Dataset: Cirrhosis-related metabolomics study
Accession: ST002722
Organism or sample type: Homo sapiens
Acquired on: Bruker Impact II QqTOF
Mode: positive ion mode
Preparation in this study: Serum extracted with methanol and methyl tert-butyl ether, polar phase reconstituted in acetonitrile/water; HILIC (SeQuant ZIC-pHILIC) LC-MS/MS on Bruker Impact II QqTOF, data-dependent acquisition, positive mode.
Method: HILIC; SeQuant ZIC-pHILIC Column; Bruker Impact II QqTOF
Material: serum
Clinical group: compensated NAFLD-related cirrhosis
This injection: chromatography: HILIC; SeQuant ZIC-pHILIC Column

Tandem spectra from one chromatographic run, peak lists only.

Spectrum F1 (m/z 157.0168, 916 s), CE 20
ABUNDANT [over 50%]:
110.0712
LESS ABUNDANT [10 to 50%]:
83.0601, 93.0446, 95.0602
LOW ABUNDANCE [up to 10%]:
82.0520, 98.9749

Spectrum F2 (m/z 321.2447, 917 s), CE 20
ABUNDANT [over 50%]:
161.1279
LESS ABUNDANT [10 to 50%]:
130.0856

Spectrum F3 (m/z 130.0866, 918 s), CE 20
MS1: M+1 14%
ABUNDANT [over 50%]:
84.0812

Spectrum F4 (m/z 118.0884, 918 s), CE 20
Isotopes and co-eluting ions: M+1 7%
ABUNDANT [over 50%]:
118.0863

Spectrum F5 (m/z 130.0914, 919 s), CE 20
ABUNDANT [over 50%]:
84.0807

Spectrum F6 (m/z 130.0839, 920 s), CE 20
ABUNDANT [over 50%]:
84.0810

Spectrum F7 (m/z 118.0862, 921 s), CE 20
ABUNDANT [over 50%]:
118.0860

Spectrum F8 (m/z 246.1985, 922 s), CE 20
ABUNDANT [over 50%]:
88.0757, 228.1954

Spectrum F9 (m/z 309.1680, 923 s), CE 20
ABUNDANT [over 50%]:
309.1656

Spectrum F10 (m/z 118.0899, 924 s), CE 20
ABUNDANT [over 50%]:
118.0861

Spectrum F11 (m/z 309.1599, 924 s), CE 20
ABUNDANT [over 50%]:
84.0821, 309.1624

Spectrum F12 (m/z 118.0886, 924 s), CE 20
ABUNDANT [over 50%]:
118.0862

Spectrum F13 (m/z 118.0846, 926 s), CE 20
ABUNDANT [over 50%]:
118.0858

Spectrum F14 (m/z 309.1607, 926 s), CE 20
ABUNDANT [over 50%]:
84.0813

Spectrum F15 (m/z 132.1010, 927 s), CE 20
ABUNDANT [over 50%]:
84.0809

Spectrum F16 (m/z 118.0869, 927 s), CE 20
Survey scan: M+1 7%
ABUNDANT [over 50%]:
118.0863

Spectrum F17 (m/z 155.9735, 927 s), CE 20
ABUNDANT [over 50%]:
110.0716
LESS ABUNDANT [10 to 50%]:
83.0612, 98.9750

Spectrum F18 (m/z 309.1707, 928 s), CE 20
ABUNDANT [over 50%]:
84.0808, 273.1428, 291.1535

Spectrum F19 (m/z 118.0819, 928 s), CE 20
ABUNDANT [over 50%]:
118.0867

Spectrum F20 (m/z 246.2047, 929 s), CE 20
ABUNDANT [over 50%]:
246.2064

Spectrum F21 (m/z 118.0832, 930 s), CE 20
ABUNDANT [over 50%]:
118.0867

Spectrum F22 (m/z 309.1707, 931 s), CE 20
ABUNDANT [over 50%]:
84.0810, 128.0707, 309.1662
LESS ABUNDANT [10 to 50%]:
130.0853, 273.1445, 291.1530

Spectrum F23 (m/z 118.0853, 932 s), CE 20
ABUNDANT [over 50%]:
118.0865

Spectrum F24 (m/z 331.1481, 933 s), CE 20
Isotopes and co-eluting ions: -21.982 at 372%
ABUNDANT [over 50%]:
331.1484

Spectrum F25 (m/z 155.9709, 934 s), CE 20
ABUNDANT [over 50%]:
110.0710
LESS ABUNDANT [10 to 50%]:
83.0605, 93.0438, 98.9751

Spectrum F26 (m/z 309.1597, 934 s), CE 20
ABUNDANT [over 50%]:
84.0806, 128.0699, 273.1439, 291.1547
LESS ABUNDANT [10 to 50%]:
111.0440, 130.0868, 225.1219

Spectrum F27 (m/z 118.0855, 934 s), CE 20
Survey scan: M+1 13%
ABUNDANT [over 50%]:
118.0866

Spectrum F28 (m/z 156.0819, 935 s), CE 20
ABUNDANT [over 50%]:
110.0715
LESS ABUNDANT [10 to 50%]:
83.0603, 93.0457, 98.9750

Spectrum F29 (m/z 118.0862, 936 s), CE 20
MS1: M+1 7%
ABUNDANT [over 50%]:
118.0864

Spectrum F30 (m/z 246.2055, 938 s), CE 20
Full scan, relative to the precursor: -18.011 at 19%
ABUNDANT [over 50%]:
246.2051
LESS ABUNDANT [10 to 50%]:
88.0761
